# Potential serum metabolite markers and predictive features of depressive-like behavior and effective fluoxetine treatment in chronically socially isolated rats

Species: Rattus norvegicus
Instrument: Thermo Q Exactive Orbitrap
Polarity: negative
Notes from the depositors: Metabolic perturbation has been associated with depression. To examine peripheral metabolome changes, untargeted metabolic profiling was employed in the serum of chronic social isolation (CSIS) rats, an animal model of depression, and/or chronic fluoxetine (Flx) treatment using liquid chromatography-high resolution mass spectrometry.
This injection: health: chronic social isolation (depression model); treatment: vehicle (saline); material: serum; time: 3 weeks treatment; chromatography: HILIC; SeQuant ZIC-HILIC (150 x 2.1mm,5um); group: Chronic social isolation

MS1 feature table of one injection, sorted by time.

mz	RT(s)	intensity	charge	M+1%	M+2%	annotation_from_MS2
61.9883	8	1.4e6	-	-	-
61.9883	40	1.2e6	-	-	-
89.0250	44	1.2e7	1	0	-
309.1740	51	1.6e6	-	-	-
230.9972	54	9.3e7	-	-	-
151.0411	54	1.7e7	-	-	-
201.0235	58	4.1e7	-	-	-
325.1842	58	4.7e6	-	-	-	C18H29O3S-
311.1686	58	3.9e6	-	-	-	C17H27O3S-
335.2228	58	3.9e6	1	21	-
339.1997	58	1.3e6	-	-	-
297.1529	58	8.1e5	-	-	-
267.1601	58	7.3e5	-	-	-
129.0571	61	2.5e7	1	6	-
153.0204	61	1.0e7	-	-	-
145.0518	61	6.2e6	-	-	-
173.0827	61	4.8e6	-	-	-
112.9870	61	4.0e6	-	-	-
117.0571	61	2.8e6	-	-	-
131.0726	61	2.8e6	-	-	-
178.0518	61	2.5e6	1	7	-
137.0256	61	2.4e6	-	-	-
367.2127	61	2.2e6	-	-	-
165.0566	61	2.2e6	1	9	-
181.0879	61	2.0e6	1	10	-
187.0983	61	1.3e6	-	-	-
159.0673	61	9.7e5	-	-	-
499.2927	61	8.0e5	-	-	-
144.0466	61	7.1e5	-	-	-
149.9955	65	1.8e6	-	-	-
172.9922	65	1.7e6	-	-	-
197.8086	65	1.3e6	-	-	-
195.8115	65	1.1e6	-	-	-
91.0043	65	9.5e5	-	-	-
61.9882	68	2.9e6	-	-	-
185.1191	71	4.3e6	1	11	-
335.2230	75	2.1e6	1	21	-
157.0880	75	1.0e6	-	-	-
181.0880	75	7.7e5	-	-	-
159.1037	78	8.1e5	-	-	-
271.2279	78	7.1e5	-	-	-	C16H31O3-
229.1448	78	7.0e5	-	-	-
137.0255	82	6.8e6	-	-	-
131.0726	82	5.6e6	-	-	-
61.9883	82	3.1e6	-	-	-
103.0410	82	2.1e6	-	-	-
187.0983	82	1.6e6	-	-	-
437.2908	82	1.3e6	1	26	-
351.2177	82	8.1e5	1	22	-
391.2854	82	6.8e5	1	26	-
201.1140	82	6.0e5	-	-	-
129.0571	85	4.8e7	1	6	-
117.0571	85	7.0e6	1	6	-
104.0445	85	1.8e6	-	-	-
71.0139	85	1.2e6	-	-	-
165.0566	89	2.9e6	-	-	-
265.1477	89	8.4e5	-	-	-
230.9971	92	9.4e8	-	-	-
151.0410	92	1.4e8	1	8	-
178.0517	92	7.7e7	-	-	-
201.0233	92	7.2e7	-	-	-
153.0203	92	1.8e7	-	-	-
325.1842	92	9.6e5	-	-	-
159.0672	92	8.8e5	-	-	-
89.0250	95	9.9e8	1	2	1
90.0284	95	3.5e7	-	-	-
112.9870	95	2.4e7	-	-	-
145.0517	95	1.5e7	1	7	-
203.0567	95	4.9e6	-	-	-
189.0775	95	2.9e6	-	-	-
187.0426	95	2.6e6	-	-	-
217.0721	95	2.0e6	-	-	-
116.9084	95	2.0e6	-	-	-
118.9054	95	1.7e6	-	-	-
245.0487	95	1.7e6	-	-	-
135.0311	95	6.6e5	-	-	-
120.9024	95	6.5e5	-	-	-
131.0361	98	1.6e7	-	-	-
115.0413	98	1.2e7	1	4	-
130.0521	98	1.2e7	-	-	-
175.0619	98	5.8e6	-	-	-
343.0854	98	4.1e6	-	-	-
147.0674	98	2.6e6	1	5	-
329.0269	98	2.4e6	-	-	-
87.0094	98	2.4e6	-	-	-
89.0181	98	5.7e5	-	-	-
89.0250	102	5.8e8	1	3	1
204.0670	102	1.6e6	-	-	-
133.0518	105	1.1e7	1	6	-
218.1038	108	2.1e7	-	-	-
318.9044	108	5.1e6	-	-	-
316.9074	108	3.8e6	-	-	-
320.9014	108	2.5e6	-	-	-
129.0206	108	2.1e6	-	-	-
90.0284	111	1.1e7	-	-	-
333.0073	111	1.4e6	1	15	-	C15H9O7S-
188.0936	111	7.1e5	-	-	-
321.0435	115	2.4e6	1	17	-
161.0465	115	1.8e6	1	7	-
287.0883	118	1.9e6	-	-	-
91.0293	118	1.9e6	-	-	-
331.1146	118	1.5e6	-	-	-
241.0832	118	1.4e6	-	-	-
117.0207	121	6.1e7	1	4	1
243.0332	121	6.9e5	-	-	-	C10H11O5S-
74.0330	121	6.0e5	-	-	-
235.0461	124	7.4e5	-	-	-
75.0089	131	1.3e6	-	-	-
211.0287	134	8.6e6	1	6	-
116.0366	134	1.8e6	-	-	-
157.9018	134	7.0e5	-	-	-
178.8812	134	5.7e5	-	-	-
298.9784	137	2.0e6	-	-	-
242.9968	137	7.6e5	-	-	-	C9H7O6S-
300.9753	137	6.4e5	-	-	-
89.0250	141	1.0e8	-	-	-
161.0466	141	5.0e6	1	7	5	C6H9O5-
222.0810	141	1.9e6	-	-	-
181.0515	144	9.7e6	1	10	-
135.0464	144	8.8e5	-	-	-
217.0528	144	5.6e5	-	-	-
90.0284	150	3.5e6	-	-	-
188.0031	150	1.8e6	-	-	-
146.0470	150	7.8e5	-	-	-
87.0094	154	9.3e6	1	3	-
160.0626	154	2.1e6	1	7	-
607.4216	157	1.3e6	1	37	9
273.0728	160	8.4e5	-	-	-
263.0439	160	8.3e5	-	-	-
227.0678	160	6.1e5	-	-	-
579.3902	164	3.8e6	1	37	8
204.9817	164	1.4e6	-	-	-
87.0094	167	9.6e6	-	-	-
61.9882	167	3.9e6	-	-	-
165.0236	167	2.3e6	1	4	4
115.0050	167	1.6e6	1	4	-
217.0180	167	1.3e6	1	8	-	C8H9O5S-
89.0251	170	9.0e7	1	3	-
551.3585	170	1.3e6	1	33	7
129.0572	170	1.3e6	-	-	-
103.0411	170	8.9e5	-	-	-
128.0366	177	3.9e7	1	5	1
273.0075	177	2.1e7	1	10	5
242.9970	177	6.9e6	1	9	3	C9H7O6S-
257.0781	177	1.8e6	1	9	-
226.0184	177	1.7e6	1	9	4
193.0511	177	1.5e6	1	9	-
182.0468	177	1.4e6	1	8	-
464.3014	177	9.2e5	1	27	-
134.0503	177	8.7e5	-	-	-
119.0515	177	8.5e5	1	10	-
163.0411	177	5.9e5	-	-	-
239.9975	180	1.7e6	1	8	-	C9H6NO5S-
215.1044	180	9.6e5	1	9	-	C9H16N2O4 [M-H]-
160.0448	180	9.0e5	-	-	-
315.0479	183	1.7e6	1	13	7
217.0528	190	6.9e5	1	8	-
242.0132	190	6.9e5	1	8	3
245.0126	193	1.4e7	1	9	4
110.9771	199	1.8e6	-	-	-
126.9063	202	2.0e7	-	-	-
242.9969	206	1.1e7	1	8	5
147.0310	206	3.4e6	1	7	-	C5H7O5-
171.0420	206	6.5e5	-	-	-
163.0411	206	5.6e5	1	12	-
89.0250	209	1.4e8	1	3	1
119.0362	209	7.0e7	1	5	1
128.0366	209	2.0e7	1	5	-
246.9918	209	1.7e7	1	7	4
261.0072	209	9.3e6	1	9	5
226.0183	209	4.6e6	1	9	-
297.0977	209	3.4e6	1	14	-
510.2524	209	1.7e6	1	30	-
161.0465	209	1.5e6	-	-	-
133.0518	209	1.4e6	1	6	5
115.0414	209	1.2e6	-	-	-
160.0448	209	1.0e6	-	-	-
117.0207	209	9.6e5	1	5	21
333.0074	209	8.2e5	-	-	-
621.4008	209	7.0e5	1	43	-
149.0465	209	6.7e5	-	-	-
145.0517	209	6.7e5	-	-	-
126.9372	209	6.1e5	-	-	-
152.0125	209	5.8e5	-	-	-
87.0093	212	2.9e7	1	1	1
129.0570	212	3.6e6	1	7	-
167.0358	212	2.8e6	-	-	-
115.0050	212	2.2e6	-	-	-
216.9677	212	1.2e6	-	-	-
103.0411	212	1.2e6	-	-	-
89.0221	212	9.6e5	-	-	-
225.0882	212	7.8e5	-	-	-
181.0516	212	6.7e5	-	-	-
216.9817	215	4.9e8	1	7	4
89.0250	215	9.5e7	1	5	1
189.0413	215	6.5e7	1	8	1
194.0465	215	3.6e7	1	10	-	C9H8NO4-
137.0255	215	2.6e7	1	8	1
275.0230	215	1.2e7	1	10	4	Dihydro-ferulic acid sulfate, C10H12O7S [M-H]-
61.9882	215	8.1e6	-	-	-
242.0131	215	4.8e6	1	8	-
172.9922	215	3.7e6	1	6	3
147.0311	215	3.5e6	1	7	-
93.0353	215	1.9e6	-	-	-
129.0207	215	1.5e6	-	-	-
273.0074	215	1.4e6	1	12	8
389.0990	215	1.2e6	-	-	-	C18H17N2O8-
150.0571	215	1.1e6	1	11	-
174.0178	215	1.1e6	-	-	-
100.0049	215	7.5e5	-	-	-
210.0086	215	6.4e5	-	-	-
61.9882	228	3.1e6	-	-	-
146.0470	231	3.8e6	1	6	1
188.0572	231	1.8e6	1	7	-
61.9882	238	1.3e7	1	0	1
187.0427	238	1.7e6	1	7	-
217.0528	238	1.6e6	1	8	1
247.0631	238	1.1e6	1	9	2
61.9883	241	1.8e7	1	0	1
61.9883	244	1.7e7	1	0	-
87.0094	248	1.9e6	-	-	-
498.2896	254	4.3e6	1	30	3
258.9916	258	2.0e6	1	9	5
216.9815	267	1.0e6	1	6	-
87.0093	271	2.2e6	-	-	-
327.0721	271	1.1e6	1	18	3
89.0251	274	4.0e7	-	-	-
540.0815	274	9.0e5	1	25	-
212.0030	281	6.5e7	1	9	5
425.0119	281	3.2e6	1	18	10
672.0751	281	2.3e6	1	30	13
291.9591	281	9.0e5	1	7	10
655.0484	281	6.5e5	1	31	15
442.0384	281	5.9e5	1	18	-
231.9924	284	1.2e6	1	7	4	C7H6NO6S-
89.0250	287	4.4e7	-	-	-
105.0205	287	3.5e6	-	-	-
563.0548	287	5.8e5	1	27	-
119.0363	294	1.2e6	-	-	-
174.0416	300	1.2e6	1	6	1
254.9819	304	1.5e7	1	6	4	C6H7O9S-
105.0205	304	4.6e6	-	-	-
87.0094	304	2.4e6	-	-	-
245.0780	310	9.6e5	1	8	2
291.0834	310	7.4e5	1	12	-
281.0545	314	1.5e6	1	9	30
187.0732	314	1.2e6	1	7	1	C7H11N2O4-
157.0282	314	5.8e5	1	5	34
61.9882	324	1.6e6	-	-	-
279.0389	330	5.3e6	1	10	31
306.0579	330	1.8e6	1	10	2
243.0624	334	8.9e6	1	10	1
222.9923	334	5.1e6	1	6	4	C6H7O7S-
289.0678	334	4.3e6	1	10	1
333.0940	334	1.5e6	1	12	2
467.0612	334	1.2e6	1	17	3
349.0889	334	1.1e6	1	14	2
89.0250	340	4.2e7	1	4	-
239.9975	340	2.4e6	1	9	4
180.0344	344	1.3e6	1	7	4	C5H10NO4S-
514.2838	347	2.1e6	1	26	3
119.0362	347	8.1e5	-	-	-
89.0250	350	4.4e7	1	3	-
326.1244	350	1.4e6	1	17	3
512.2686	357	5.3e6	1	27	-	C26H42NO7S-
89.0250	360	4.3e7	-	-	-
145.0782	360	1.1e6	-	-	-
217.0833	367	9.7e5	1	10	-
292.1402	370	4.9e6	1	13	2
87.0094	370	1.8e6	-	-	-
585.2875	370	8.7e5	1	25	6
355.1357	370	8.6e5	1	14	3
172.0989	370	6.5e5	1	8	-
234.0080	370	5.7e5	-	-	-
232.9764	376	2.2e6	1	7	4
87.0094	376	1.8e6	-	-	-
349.1140	380	2.0e6	1	14	3
61.9884	380	1.5e6	-	-	-
188.9870	386	7.8e5	1	5	-	C6H5O5S-
90.0284	390	1.9e6	-	-	-
514.2843	393	7.9e6	1	29	3
149.0465	393	1.8e6	1	5	3
89.0250	396	6.8e7	1	3	-
417.1192	396	5.5e6	1	21	4
218.9972	396	1.3e6	-	-	-	C7H7O6S-
209.0673	399	4.8e7	1	8	1
199.0386	399	1.8e7	1	7	31
213.9766	399	8.7e6	2	16	-
175.0256	399	6.4e6	1	6	1
61.9882	399	5.9e6	-	-	-
105.0205	399	5.8e6	1	3	1
87.0094	399	3.8e6	-	-	-
253.0930	399	3.2e6	1	10	-
133.0155	399	2.9e6	1	3	1
226.0573	399	1.9e6	1	7	-
512.2683	399	1.9e6	1	31	-	C26H42NO7S-
173.9983	399	1.5e6	2	15	-
376.6432	399	1.1e6	2	44	-
163.0623	399	8.9e5	1	8	2	C6H11O5-
129.0570	399	6.9e5	-	-	-
91.0043	399	6.8e5	-	-	-
214.9744	399	6.6e5	2	17	-
269.0877	399	5.9e5	1	12	-
119.0362	403	7.9e5	-	-	-
90.0283	406	2.1e6	-	-	-
216.0993	406	6.0e5	1	9	-	C8H15N3O4 [M-H]-
748.5295	413	7.9e5	-	-	-
750.5447	413	6.1e5	1	50	-
278.1244	416	8.7e5	1	13	-	C11H20NO7-
514.2845	419	8.2e6	1	28	3
213.9766	419	3.1e6	2	16	-
885.5504	423	2.5e6	1	47	15
857.5191	423	1.2e6	1	52	26
240.0187	429	1.4e6	-	-	-
833.5190	429	1.0e6	1	48	22
861.5504	429	7.0e5	1	47	13
258.0078	439	7.3e5	-	-	-
133.0155	439	6.7e5	-	-	-
264.0546	442	8.4e5	1	10	5
166.0189	449	6.8e6	1	4	4
205.9790	452	4.4e6	2	17	-
457.2360	456	1.2e6	1	24	4
331.6550	459	1.1e6	-	-	-
329.6572	459	9.9e5	-	-	-
230.9875	459	7.5e5	-	-	-
232.9855	459	7.3e5	1	5	-
151.0622	459	7.1e5	1	5	-
207.0515	459	7.0e5	1	10	-
197.0673	459	5.8e5	-	-	-
375.6048	462	4.6e6	1	2	61
373.6068	462	3.3e6	1	2	-
371.6090	462	8.3e5	-	-	-
379.6006	462	6.5e5	-	-	-
89.0250	466	6.2e7	1	3	-
80.9172	466	5.2e7	-	-	-
78.9192	466	5.1e7	-	-	-
294.6885	466	8.1e6	1	4	97
177.8704	466	5.2e6	-	-	-
160.8440	466	4.3e6	-	-	-
175.8724	466	2.6e6	-	-	-
292.6906	466	2.6e6	1	7	-
179.8684	466	2.5e6	-	-	-
298.6843	466	2.5e6	1	4	10
158.8460	466	2.3e6	-	-	-
162.8420	466	2.3e6	-	-	-
87.0093	466	1.9e6	-	-	-
91.0043	466	1.1e6	-	-	-
300.0087	466	9.7e5	1	8	97
222.7652	466	8.6e5	-	-	-
224.7633	466	7.4e5	-	-	-
182.8256	466	5.9e5	-	-	-
391.6665	466	5.7e5	-	-	-
462.2990	472	3.7e6	1	24	-
103.0411	475	6.3e5	-	-	-
124.9926	479	1.5e7	1	2	1
500.2783	479	6.4e6	1	26	-
90.0283	479	1.9e6	-	-	-
524.2777	479	1.2e6	-	-	-
129.0570	479	6.7e5	-	-	-
152.0033	479	5.8e5	-	-	-
480.3096	482	1.3e7	1	25	4
243.0623	482	6.8e6	1	10	-	C9H11N2O6-
476.2781	482	6.2e6	1	24	-	LPE 18:2, C23H44NO7P [M-H]-
478.2940	482	4.5e6	1	26	-
619.2890	482	3.8e6	1	30	7
346.0812	482	1.2e6	-	-	-
266.0880	482	7.4e5	1	10	-
153.0316	482	6.5e5	-	-	-
466.2937	482	6.0e5	1	29	-
452.2784	485	8.1e6	1	22	4	LPE 16:0, C21H44NO7P [M-H]-
599.3201	485	6.1e6	1	28	6	LPI 18:0, C27H53O12P [M-H]-
145.0153	485	1.0e6	1	5	-
336.0724	485	8.6e5	1	15	-	C15H14NO8-
61.9882	485	7.5e5	-	-	-
283.0780	485	6.6e5	-	-	-
597.3046	485	5.9e5	1	28	-	LPI 18:1, C27H51O12P [M-H]-
256.0594	485	5.8e5	-	-	-
571.2888	489	2.0e6	1	27	-	LPI 16:0, C25H49O12P [M-H]-
464.3144	489	8.5e5	-	-	-
826.5608	496	2.7e6	1	49	-
854.5921	496	2.0e6	1	50	15	PC 38:4, C46H84NO8P [M+HCOO]-
852.5762	496	7.0e5	1	47	-
850.5609	496	6.3e5	1	52	-
105.0204	499	8.5e5	-	-	-
544.2675	502	1.9e6	1	28	5	C26H43NO9P-
830.5917	502	1.6e6	1	45	17	PC 36:2, C44H84NO8P [M+HCOO]-
164.0727	506	8.2e6	1	9	-
194.1039	506	7.8e6	1	7	-
802.5612	506	6.3e6	1	47	27	PC 34:2, C42H80NO8P [M+HCOO]-
91.0043	506	1.1e6	-	-	-
174.0996	506	1.1e6	-	-	-
209.0671	506	8.3e5	1	7	-
818.5556	509	1.0e6	1	46	15
778.5608	509	8.5e5	1	47	-
344.1348	509	6.0e5	-	-	-
313.0564	512	8.2e5	1	13	-
215.0334	516	4.5e6	1	6	29
105.0205	516	1.8e6	1	3	-
149.0465	516	1.5e6	-	-	-
145.0153	516	1.5e6	1	7	-
